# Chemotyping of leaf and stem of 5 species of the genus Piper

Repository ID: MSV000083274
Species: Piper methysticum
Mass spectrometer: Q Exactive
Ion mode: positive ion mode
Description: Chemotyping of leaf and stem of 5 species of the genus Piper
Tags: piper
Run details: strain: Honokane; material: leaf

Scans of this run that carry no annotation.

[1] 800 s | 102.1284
[
56.9656 | 1.000
79.0186 | 0.842
102.1283 | 0.646
88.0238 | 0.417
70.0133 | 0.208
74.0972 | 0.074
61.0404 | 0.056
85.0289 | 0.037
58.0659 | 0.022
61.0081 | 0.017
97.0289 | 0.011
]

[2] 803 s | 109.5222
[
87.0047 | 1.000
77.9995 | 0.152
96.0099 | 0.072
86.0071 | 0.028
72.9378 | 0.014
90.9484 | 0.012
]

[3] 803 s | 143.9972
[
79.0186 | 1.000
84.9604 | 0.890
88.0238 | 0.382
70.0133 | 0.204
60.0452 | 0.155
91.0284 | 0.141
102.9707 | 0.138
80.0165 | 0.110
56.9656 | 0.095
98.0606 | 0.094
100.0337 | 0.061
89.0218 | 0.049
120.9812 | 0.046
72.0815 | 0.042
143.9974 | 0.027
125.9866 | 0.024
82.0229 | 0.019
81.0705 | 0.019
97.0290 | 0.016
70.0659 | 0.016
]

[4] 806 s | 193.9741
[
170.9735 | 1.000
135.0445 | 0.525
170.9587 | 0.388
59.0500 | 0.339
108.9616 | 0.310
130.0174 | 0.289
142.9784 | 0.270
152.9481 | 0.249
58.0659 | 0.219
141.9706 | 0.180
111.9688 | 0.163
101.0601 | 0.082
60.0533 | 0.075
129.9793 | 0.068
107.9600 | 0.051
64.0165 | 0.036
70.9200 | 0.032
]

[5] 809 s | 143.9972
[
84.9604 | 1.000
79.0186 | 0.811
88.0238 | 0.335
70.0133 | 0.219
60.0453 | 0.158
102.9708 | 0.158
91.0286 | 0.123
80.0166 | 0.113
56.9657 | 0.094
98.0605 | 0.079
89.0218 | 0.047
100.0336 | 0.041
120.9811 | 0.035
72.0815 | 0.027
125.9867 | 0.025
143.9973 | 0.021
71.0114 | 0.019
97.0291 | 0.018
82.0229 | 0.016
61.0079 | 0.013
]

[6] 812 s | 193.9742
[
170.9735 | 1.000
135.0444 | 0.495
170.9591 | 0.403
59.0500 | 0.363
152.9478 | 0.326
108.9615 | 0.299
142.9778 | 0.275
130.0173 | 0.233
101.0601 | 0.163
141.9706 | 0.152
60.0533 | 0.142
129.9789 | 0.084
58.0660 | 0.067
111.9690 | 0.058
148.0282 | 0.054
82.9341 | 0.039
64.0167 | 0.037
]

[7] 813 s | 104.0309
[
87.0447 | 1.000
58.0660 | 0.777
86.0607 | 0.331
60.9585 | 0.279
81.0150 | 0.234
69.0342 | 0.201
90.0203 | 0.105
61.0404 | 0.045
60.0816 | 0.043
62.0608 | 0.041
72.0098 | 0.035
73.0655 | 0.031
86.0971 | 0.015
68.0504 | 0.013
]

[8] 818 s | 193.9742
[
170.9736 | 1.000
135.0442 | 0.503
170.9588 | 0.438
59.0500 | 0.373
130.0171 | 0.363
108.9615 | 0.305
152.9486 | 0.302
58.0660 | 0.226
141.9701 | 0.193
142.9786 | 0.177
101.0603 | 0.160
111.9687 | 0.090
82.9340 | 0.088
60.0532 | 0.076
129.9788 | 0.055
64.0164 | 0.053
156.9587 | 0.051
148.0277 | 0.050
153.0335 | 0.049
107.9607 | 0.048
125.9644 | 0.048
128.9787 | 0.045
87.0442 | 0.044
152.9617 | 0.043
132.0288 | 0.040
]

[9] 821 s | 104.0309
[
87.0447 | 1.000
58.0660 | 0.757
86.0607 | 0.375
60.9585 | 0.289
81.0150 | 0.271
69.0342 | 0.195
90.0202 | 0.136
60.0816 | 0.072
72.0098 | 0.038
62.0609 | 0.037
73.0655 | 0.020
61.0404 | 0.019
68.0504 | 0.018
]

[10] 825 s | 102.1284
[
102.1283 | 1.000
56.9656 | 0.977
79.0185 | 0.845
88.0237 | 0.350
70.0132 | 0.177
74.0971 | 0.123
61.0404 | 0.094
85.0291 | 0.037
58.0659 | 0.029
72.0815 | 0.014
87.0684 | 0.010
]

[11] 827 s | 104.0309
[
87.0447 | 1.000
58.0660 | 0.779
86.0607 | 0.306
60.9585 | 0.283
81.0150 | 0.201
69.0343 | 0.187
90.0203 | 0.095
62.0609 | 0.057
72.0098 | 0.048
60.0817 | 0.045
73.0657 | 0.018
61.0406 | 0.017
68.0502 | 0.014
76.0761 | 0.012
86.0974 | 0.012
79.0184 | 0.011
]

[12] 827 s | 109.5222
[
87.0047 | 1.000
77.9995 | 0.160
96.0099 | 0.073
86.0071 | 0.024
72.9378 | 0.015
90.9485 | 0.011
]

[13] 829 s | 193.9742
[
170.9735 | 1.000
170.9585 | 0.442
135.0445 | 0.361
152.9473 | 0.355
108.9613 | 0.349
130.0170 | 0.323
59.0500 | 0.310
142.9780 | 0.262
101.0602 | 0.183
58.0659 | 0.176
111.9687 | 0.154
141.9709 | 0.147
60.0533 | 0.060
148.0270 | 0.060
156.9577 | 0.047
107.9602 | 0.041
129.9794 | 0.036
124.9685 | 0.036
71.0293 | 0.034
72.8848 | 0.034
]

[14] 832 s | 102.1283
[
56.9656 | 1.000
79.0186 | 0.810
102.1283 | 0.653
88.0238 | 0.347
70.0133 | 0.267
61.0405 | 0.072
74.0972 | 0.068
85.0291 | 0.029
58.0660 | 0.019
]

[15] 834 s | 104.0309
[
87.0447 | 1.000
58.0660 | 0.814
60.9585 | 0.354
86.0608 | 0.336
81.0150 | 0.288
69.0343 | 0.213
90.0202 | 0.124
60.0817 | 0.075
62.0608 | 0.044
61.0404 | 0.034
72.0099 | 0.021
73.0655 | 0.020
92.9995 | 0.017
84.9606 | 0.011
]

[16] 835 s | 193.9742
[
170.9733 | 1.000
135.0444 | 0.500
130.0169 | 0.442
170.9585 | 0.407
59.0500 | 0.363
152.9481 | 0.338
141.9706 | 0.263
108.9614 | 0.224
142.9785 | 0.200
58.0660 | 0.143
101.0602 | 0.089
111.9688 | 0.088
107.9603 | 0.083
60.0532 | 0.074
156.9572 | 0.057
155.9745 | 0.054
148.0279 | 0.052
129.9792 | 0.046
125.9649 | 0.045
70.9821 | 0.035
54.9155 | 0.033
]

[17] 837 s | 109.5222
[
87.0047 | 1.000
77.9994 | 0.145
96.0099 | 0.071
72.9379 | 0.019
86.0071 | 0.017
90.9484 | 0.012
]

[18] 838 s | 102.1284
[
56.9656 | 1.000
79.0186 | 0.865
102.1283 | 0.631
88.0238 | 0.388
70.0133 | 0.223
74.0972 | 0.082
61.0405 | 0.075
85.0289 | 0.040
58.0660 | 0.018
]

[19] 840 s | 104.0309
[
87.0447 | 1.000
58.0660 | 0.886
86.0607 | 0.357
60.9585 | 0.261
81.0150 | 0.240
69.0342 | 0.201
90.0201 | 0.099
62.0607 | 0.057
72.0097 | 0.048
60.0815 | 0.045
61.0405 | 0.032
73.0654 | 0.018
59.9616 | 0.014
86.0967 | 0.011
]

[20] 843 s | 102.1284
[
56.9656 | 1.000
79.0186 | 0.804
102.1283 | 0.631
88.0238 | 0.374
70.0133 | 0.192
74.0972 | 0.071
61.0404 | 0.043
85.0291 | 0.028
97.0292 | 0.020
58.0660 | 0.019
]

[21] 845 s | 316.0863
[
82.0658 | 1.000
316.0861 | 0.397
214.1229 | 0.204
206.0491 | 0.179
270.0804 | 0.086
288.0910 | 0.074
207.0335 | 0.053
224.0596 | 0.038
298.0749 | 0.020
225.0440 | 0.016
184.0281 | 0.011
]

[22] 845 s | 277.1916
[
82.0658 | 1.000
232.1334 | 0.478
135.0443 | 0.423
161.0598 | 0.423
214.1229 | 0.381
131.0496 | 0.090
227.0701 | 0.050
100.0762 | 0.035
231.1019 | 0.032
245.0808 | 0.030
83.0690 | 0.024
105.0704 | 0.024
109.0655 | 0.022
235.1697 | 0.011
217.0498 | 0.011
259.0974 | 0.010
199.0750 | 0.010
]

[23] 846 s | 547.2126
[
316.0860 | 1.000
82.0658 | 0.538
214.1229 | 0.175
206.0492 | 0.129
334.0965 | 0.108
270.0802 | 0.096
288.0910 | 0.081
207.0332 | 0.042
224.0600 | 0.022
298.0754 | 0.019
357.1128 | 0.015
225.0437 | 0.014
235.0282 | 0.010
]

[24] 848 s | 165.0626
[
82.0658 | 1.000
141.9787 | 0.559
56.9656 | 0.485
59.0500 | 0.150
97.9919 | 0.116
103.0757 | 0.063
116.0025 | 0.038
89.0604 | 0.037
83.0691 | 0.036
145.0509 | 0.029
118.9631 | 0.028
139.9823 | 0.027
147.0439 | 0.024
115.9642 | 0.021
69.0341 | 0.018
105.0700 | 0.017
68.0002 | 0.014
]

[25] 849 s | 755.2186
[
177.0548 | 1.000
145.0284 | 0.169
441.1182 | 0.128
417.1181 | 0.092
337.0712 | 0.091
755.2155 | 0.086
405.1003 | 0.054
635.1744 | 0.049
339.1080 | 0.046
379.0806 | 0.031
152.0344 | 0.028
513.1179 | 0.026
651.1705 | 0.025
355.0824 | 0.024
399.1078 | 0.024
313.0709 | 0.023
599.1566 | 0.021
295.0594 | 0.021
325.0709 | 0.021
381.0976 | 0.020
393.0975 | 0.019
349.0717 | 0.018
117.0335 | 0.017
199.0704 | 0.017
483.1053 | 0.016
531.1321 | 0.016
361.0705 | 0.016
459.1289 | 0.015
523.2692 | 0.014
672.8464 | 0.014
58.0758 | 0.013
670.0745 | 0.013
82.0659 | 0.012
103.9576 | 0.012
220.9076 | 0.012
62.9084 | 0.011
]

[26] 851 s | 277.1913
[
82.0658 | 1.000
214.1229 | 0.413
232.1334 | 0.232
161.0599 | 0.213
135.0443 | 0.209
131.0495 | 0.041
227.0709 | 0.027
105.0702 | 0.019
245.0805 | 0.019
100.0762 | 0.015
83.0692 | 0.013
259.0975 | 0.013
231.1020 | 0.012
109.0653 | 0.011
]

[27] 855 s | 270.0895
[
270.0889 | 1.000
210.1859 | 0.128
247.0065 | 0.097
115.9647 | 0.078
246.8843 | 0.076
249.2559 | 0.059
229.0862 | 0.057
153.1948 | 0.053
111.0391 | 0.051
]

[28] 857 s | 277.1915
[
82.0658 | 1.000
214.1229 | 0.468
232.1335 | 0.167
161.0600 | 0.165
135.0444 | 0.135
131.0497 | 0.031
227.0701 | 0.021
105.0702 | 0.018
245.0810 | 0.015
259.0968 | 0.014
155.0705 | 0.011
100.0761 | 0.010
]

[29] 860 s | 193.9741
[
170.9734 | 1.000
135.0444 | 0.635
170.9583 | 0.501
130.0168 | 0.418
59.0499 | 0.408
152.9474 | 0.376
141.9707 | 0.329
108.9613 | 0.328
142.9783 | 0.257
101.0601 | 0.220
60.0533 | 0.218
58.0659 | 0.172
111.9684 | 0.143
107.9601 | 0.088
82.9340 | 0.070
156.9578 | 0.054
129.9796 | 0.048
186.9149 | 0.043
]

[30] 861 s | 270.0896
[
270.0891 | 1.000
229.0866 | 0.109
156.9663 | 0.078
133.0871 | 0.076
246.8799 | 0.062
115.9643 | 0.061
147.8504 | 0.052
58.9370 | 0.046
]
